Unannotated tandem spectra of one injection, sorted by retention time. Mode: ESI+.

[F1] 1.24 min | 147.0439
Mz: [91.054,113.065,119.050,121.017,147.045]
int: [11,7,43,7,100]

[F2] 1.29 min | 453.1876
Mz: [127.042,139.109,145.029,160.073,202.083,205.137,250.023,291.087,364.138,453.190]
int: [5,7,8,20,10,10,5,5,13,100]

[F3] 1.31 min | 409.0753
Mz: [132.081,177.053,199.033,199.056,233.032,258.933,271.112,278.996,373.125,409.077]
int: [10,40,10,11,35,13,9,18,11,100]

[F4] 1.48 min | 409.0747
Mz: [145.021,149.058,160.098,161.013,177.052,177.075,199.033,233.024,398.020,409.077]
int: [11,19,11,12,54,11,26,47,13,100]

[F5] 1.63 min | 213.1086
Mz: [98.976,105.033,115.044,158.012,158.996,177.055,188.786,190.018,194.065,213.109]
int: [3,22,3,3,3,8,3,3,3,100]

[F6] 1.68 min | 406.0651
Mz: [145.027,146.037,163.042,177.053,179.056,199.029,233.019,239.029,259.114,287.046]
int: [21,10,9,100,13,12,29,10,18,9]

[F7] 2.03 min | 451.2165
Mz: [135.081,149.092,158.097,178.055,206.082,254.987,369.003,393.205,414.160,451.216]
int: [11,16,11,10,11,10,13,18,13,100]

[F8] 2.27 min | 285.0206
Mz: [95.072,108.043,130.997,156.011,157.018,215.023,237.062,263.055,269.171,285.024]
int: [6,14,6,100,6,5,5,7,6,75]

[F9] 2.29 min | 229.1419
Mz: [152.195,153.126,191.019,196.065,229.142]
int: [8,4,10,7,100]

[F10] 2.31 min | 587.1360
Mz: [162.093,254.038,379.083,387.029,405.045,455.107,467.083,524.104,584.138,587.142]
int: [12,11,15,19,14,19,13,13,22,100]

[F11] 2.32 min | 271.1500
Mz: [114.971,156.982,238.968,242.973,246.824,247.090,251.068,271.153]
int: [6,7,7,6,3,5,6,100]

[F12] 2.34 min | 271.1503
Mz: [170.031,176.981,234.054,241.089,252.089,255.044,261.856,263.013,266.945,271.150]
int: [4,3,7,2,3,3,4,2,2,100]

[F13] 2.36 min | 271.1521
Mz: [101.005,177.032,184.079,202.083,205.837,240.801,247.031,251.181,259.078,271.152]
int: [3,3,3,3,3,4,4,3,3,100]

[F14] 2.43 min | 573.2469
Mz: [127.054,163.038,207.065,298.961,366.134,377.211,441.068,463.953,530.155,573.252]
int: [13,10,13,9,18,11,9,11,13,100]

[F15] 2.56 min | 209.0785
Mz: [106.035,129.056,159.001,165.043,169.047,170.125,178.054,184.972,204.020,209.079]
int: [13,10,10,12,13,13,10,11,10,100]

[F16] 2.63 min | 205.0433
Mz: [105.071,158.996,162.039,164.068,171.049,172.049,174.984,177.007,197.051,205.043]
int: [24,12,13,17,53,13,13,49,16,100]

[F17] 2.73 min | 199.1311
Mz: [101.098,146.969,150.064,152.060,158.963,159.074,161.088,176.974,181.993,199.130]
int: [7,4,6,6,9,7,4,11,7,100]

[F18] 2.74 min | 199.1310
Mz: [139.111,146.061,149.059,158.962,174.121,177.052,177.959,181.122,194.987,199.130]
int: [4,6,5,7,5,4,13,4,5,100]

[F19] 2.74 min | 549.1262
Mz: [299.051,312.069,313.071,325.037,325.077,327.091,343.082,344.088,487.121,549.130]
int: [13,8,21,8,11,15,50,19,7,100]

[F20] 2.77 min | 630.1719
Mz: [153.018,303.086,331.102,359.049,377.052,395.065,449.147,465.141,476.115,630.171]
int: [16,100,14,14,16,19,20,16,53,48]

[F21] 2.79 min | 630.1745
Mz: [85.029,153.017,177.052,303.086,304.088,331.099,377.057,395.069,476.117,630.172]
int: [21,41,18,100,13,15,25,15,59,94]

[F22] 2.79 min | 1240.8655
Mz: [153.017,303.085,304.090,413.127,449.145,465.146,611.200,633.182,634.184,667.157]
int: [6,69,11,6,7,8,25,100,28,11]

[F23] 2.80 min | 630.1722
Mz: [153.018,177.048,301.072,303.086,331.097,359.042,395.065,449.149,476.111,630.172]
int: [29,16,15,100,20,19,21,15,36,54]

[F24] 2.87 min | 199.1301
Mz: [83.086,105.036,131.970,132.027,132.955,178.074,178.983,189.108,195.011,199.129]
int: [6,7,5,7,5,8,5,7,5,100]

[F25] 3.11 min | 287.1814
Mz: [105.068,128.114,131.084,177.052,179.041,227.075,233.145,276.998,282.970,287.181]
int: [7,6,5,10,5,7,5,6,5,100]

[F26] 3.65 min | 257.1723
Mz: [159.006,182.992,196.016,257.170]
int: [7,10,10,100]

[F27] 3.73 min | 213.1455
Mz: [117.974,153.017,159.137,168.969,195.116,198.095,198.979,200.047,208.007,213.144]
int: [12,11,11,12,12,14,14,14,11,100]

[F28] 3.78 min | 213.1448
Mz: [125.987,154.963,155.107,163.036,165.061,168.091,176.043,182.936,204.053,213.148]
int: [20,9,10,11,8,8,9,10,8,100]

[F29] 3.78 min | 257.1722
Mz: [79.022,135.114,188.988,192.886,193.114,205.010,257.172]
int: [10,15,7,5,14,12,100]

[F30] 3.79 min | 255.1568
Mz: [176.998,177.020,179.101,255.157]
int: [8,7,7,100]

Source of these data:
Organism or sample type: Citrus sinensis
MS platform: maXis 4G
Sample: material: leaf; extract: ethanol (100%)
Dataset: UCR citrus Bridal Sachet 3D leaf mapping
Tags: citrus, orange, HLB, greening, leaf
